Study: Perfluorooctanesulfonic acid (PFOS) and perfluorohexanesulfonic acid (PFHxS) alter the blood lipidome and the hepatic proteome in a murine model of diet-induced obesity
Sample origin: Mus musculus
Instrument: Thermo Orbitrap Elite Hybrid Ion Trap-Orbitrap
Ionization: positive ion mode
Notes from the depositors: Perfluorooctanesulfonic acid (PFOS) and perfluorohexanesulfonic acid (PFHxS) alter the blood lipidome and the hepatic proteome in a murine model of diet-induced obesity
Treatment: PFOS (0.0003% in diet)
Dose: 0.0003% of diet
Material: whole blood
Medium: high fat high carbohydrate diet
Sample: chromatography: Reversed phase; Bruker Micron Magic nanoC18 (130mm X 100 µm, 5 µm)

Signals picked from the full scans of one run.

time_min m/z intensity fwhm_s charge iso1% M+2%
10.60 456.864 1.2e3 7 - - -
10.93 760.220 1.1e3 41 - - -
10.93 374.102 1.0e3 96 - - -
10.98 418.033 1.2e3 99 - - -
11.00 601.087 1.4e3 165 - - -
11.03 815.214 4.1e3 6 1 77 -
11.03 533.191 1.3e3 155 - - -
11.03 375.095 1.3e3 59 - - -
11.08 356.073 4.6e3 289 - - -
11.08 374.097 2.9e3 102 - - -
11.10 449.121 1.0e3 31 - - -
11.10 419.316 8.8e2 107 - - -
11.15 855.206 2.3e3 11 1 70 -
11.15 373.104 2.1e3 108 - - -
11.15 1040.268 1.9e3 23 - - -
11.15 469.105 1.0e3 7 - - -
11.15 1187.308 1.0e3 10 - - -
11.25 687.200 1.6e3 98 1 33 -
11.25 607.210 1.4e3 93 - - -
11.25 652.145 1.4e3 20 - - -
11.25 580.124 8.1e2 72 - - -
11.29 357.073 2.2e3 112 - - -
11.33 817.212 2.8e3 10 - - -
11.33 964.252 1.1e3 25 - - -
11.36 654.125 9.3e2 40 - - -
11.56 523.132 1.4e3 594 - - -
11.58 1039.269 1.4e3 12 - - -
11.68 815.214 3.4e3 11 - - -
11.68 850.251 2.9e3 19 1 76 -
11.68 816.214 2.9e3 16 1 82 -
11.68 1037.269 2.1e3 12 1 91 -
11.68 1074.306 1.3e3 15 - - -
11.68 856.208 9.8e2 15 - - -
11.68 855.206 8.6e2 15 - - -
11.73 1072.307 1.2e3 15 1 73 -
11.73 358.070 8.9e2 162 - - -
11.76 670.174 8.2e2 52 - - -
11.80 840.366 8.2e2 31 - - -
11.88 483.076 9.8e2 185 - - -
11.88 492.052 8.8e2 65 - - -
11.90 443.141 1.0e3 88 - - -
11.95 357.049 1.6e3 357 1 37 -
11.98 433.082 1.6e3 187 - - -
12.02 449.114 2.5e3 697 - - -
12.02 359.064 1.2e3 227 - - -
12.06 459.172 1.0e3 52 - - -
12.06 469.329 8.4e2 108 - - -
12.09 555.173 8.6e2 99 - - -
12.09 544.118 8.4e2 37 - - -
12.18 456.864 9.5e2 43 - - -
12.21 430.888 6.3e3 36 1 14 83
12.21 452.870 3.0e3 29 - - -
12.21 428.891 2.9e3 36 - - -
12.21 454.867 2.3e3 32 - - -
12.21 434.882 2.1e3 36 - - -
12.21 527.069 1.8e3 155 - - -
12.57 481.154 1.0e3 63 - - -
12.66 369.122 1.1e3 63 - - -
12.71 456.864 1.0e3 42 - - -
12.84 815.214 5.6e3 9 1 57 44
12.87 395.062 9.5e2 73 - - -
12.96 464.143 6.6e3 701 1 24 -
12.96 522.113 1.2e3 45 - - -
13.03 815.214 4.9e3 6 - - -
13.03 475.003 1.1e3 51 - - -
13.03 507.102 1.1e3 90 - - -
13.20 407.096 2.5e3 36 - - -
13.20 471.096 8.8e2 16 - - -
13.23 815.214 3.4e3 7 1 72 64
13.79 815.214 5.5e3 6 - - -
13.79 565.071 1.2e3 190 - - -
13.86 454.867 2.1e3 34 - - -
13.86 452.870 2.1e3 23 - - -
13.88 450.873 1.3e3 29 - - -
13.88 431.892 9.8e2 44 - - -
13.88 449.120 8.1e2 41 - - -
13.91 350.987 1.1e3 63 - - -
14.08 815.214 7.7e3 10 1 72 -
14.08 889.233 1.3e3 16 - - -
14.10 362.025 1.1e3 48 - - -
14.13 743.193 8.2e2 17 - - -
14.27 529.073 8.4e2 100 - - -
14.69 533.191 1.3e3 31 - - -
14.81 356.073 3.9e3 272 - - -
14.81 360.032 1.1e3 20 - - -
14.83 597.132 8.5e2 43 - - -
14.88 463.146 8.5e3 705 1 10 -
15.03 471.096 8.8e2 25 - - -
15.05 430.888 7.4e3 10 1 7 -
15.05 434.882 2.0e3 28 - - -
15.10 431.092 2.2e3 289 - - -
15.24 451.122 3.0e3 24 1 24 -
15.76 374.102 8.1e2 42 - - -
15.87 581.102 2.0e3 409 - - -
15.91 903.289 1.2e3 10 - - -
15.95 430.888 8.1e3 9 - - -
15.95 432.885 6.7e3 12 - - -
15.95 434.882 2.4e3 13 - - -
15.95 371.316 2.3e3 79 1 38 -
15.95 454.867 2.2e3 9 - - -
15.95 450.873 1.4e3 19 - - -
15.95 456.864 1.2e3 9 - - -
15.95 816.214 9.2e2 22 - - -
16.09 464.150 8.6e2 20 - - -
16.31 838.838 9.0e2 33 - - -
16.53 365.178 1.3e3 16 - - -
16.60 489.131 8.1e2 21 - - -
16.62 407.096 1.2e3 12 - - -
16.65 394.213 1.0e3 27 - - -
16.72 495.148 2.6e3 21 1 21 -
16.87 815.214 1.7e3 19 1 65 -
16.90 452.870 2.5e3 9 - - -
16.90 454.867 2.0e3 12 - - -
16.92 430.888 6.1e3 24 - - -
16.92 428.891 2.4e3 38 - - -
16.92 450.873 1.3e3 24 - - -
16.97 485.359 1.3e3 43 - - -
16.97 476.199 9.3e2 232 - - -
17.02 424.306 8.9e2 44 - - -
17.16 384.223 1.4e3 24 - - -
17.33 367.196 8.0e3 12 1 15 -
17.33 525.153 1.5e3 12 - - -
17.57 350.187 9.0e3 12 1 8 -
17.66 495.241 1.2e3 39 - - -
17.71 409.204 1.9e3 13 - - -
17.74 579.169 1.5e3 23 - - -
17.82 481.154 8.8e2 136 - - -
17.89 539.175 1.9e3 18 1 27 -
17.89 512.237 9.4e2 15 - - -
17.91 451.122 1.8e3 11 - - -
17.91 517.193 8.9e2 24 - - -
17.93 363.163 7.0e3 13 1 17 -
17.93 358.207 1.5e3 13 - - -
17.96 367.196 2.1e3 11 - - -
17.98 389.178 8.9e3 12 1 18 -
18.09 596.132 1.5e3 133 - - -
18.09 585.375 1.2e3 32 - - -
18.41 428.249 1.8e4 14 1 16 -
18.41 449.178 1.2e3 10 - - -
18.45 569.179 4.4e3 13 1 24 -
18.45 564.074 1.7e3 612 - - -
18.56 372.100 8.6e3 10 - - -
18.60 453.231 1.7e3 15 - - -
18.60 409.183 1.7e3 12 - - -
18.64 448.275 9.1e2 16 - - -
18.67 393.298 8.5e3 132 - - -
18.70 469.081 1.1e3 66 - - -
18.72 623.195 2.4e3 25 1 36 -
18.77 601.214 1.5e3 27 - - -
18.77 596.259 1.1e3 18 - - -
18.77 539.174 8.5e2 49 - - -
18.83 539.267 1.6e3 36 1 25 -
18.83 556.263 1.1e3 18 - - -
18.83 561.219 1.1e3 21 - - -
18.92 583.201 2.0e3 24 - - -
18.92 477.310 1.3e3 32 - - -
18.98 407.189 6.3e3 12 - - -
18.98 402.233 2.7e3 12 - - -
18.98 495.148 2.0e3 12 - - -
18.98 385.207 1.5e3 10 - - -
18.98 392.288 1.3e3 15 - - -
18.98 360.032 8.3e2 78 - - -
19.01 394.301 1.9e3 18 - - -
19.07 411.222 9.6e3 12 1 16 -
19.07 428.249 3.4e3 14 - - -
19.07 569.179 1.4e3 12 - - -
19.21 550.217 1.4e3 283 - - -
19.31 430.888 6.2e3 33 - - -
19.31 428.891 2.9e3 20 - - -
19.31 452.870 2.0e3 17 - - -
19.34 493.205 3.6e3 13 1 25 -
19.38 613.205 8.3e3 14 1 21 -
19.38 607.188 1.1e3 10 - - -
19.42 497.257 1.5e3 18 - - -
19.47 492.301 1.2e3 20 - - -
19.52 453.210 3.1e3 11 1 17 -
19.54 583.294 1.6e3 48 - - -
19.54 561.312 9.8e2 38 - - -
19.58 377.145 2.3e3 12 - - -
19.58 578.338 1.3e3 31 - - -
19.61 667.222 4.2e3 20 1 27 -
19.61 640.285 1.4e3 23 1 33 -
19.61 662.266 1.2e3 21 1 34 -
19.64 645.240 1.5e3 18 - - -
19.64 931.850 1.2e3 19 2 72 -
19.69 627.838 1.4e3 10 - - -
19.69 605.245 9.5e2 15 - - -
19.72 627.227 2.1e3 21 - - -
19.72 760.220 1.5e3 66 - - -
19.72 600.290 1.2e3 22 - - -
19.72 491.210 9.4e2 13 - - -
19.83 381.022 5.6e3 19 1 17 -
19.83 521.336 2.2e3 30 - - -
19.85 689.158 1.3e3 118 - - -
19.85 920.858 1.1e3 25 - - -
19.85 580.124 8.3e2 58 - - -
19.90 451.215 6.0e3 14 1 15 -
19.90 446.260 3.3e3 14 - - -
19.90 627.320 2.3e3 40 - - -
19.90 429.233 1.0e3 10 - - -
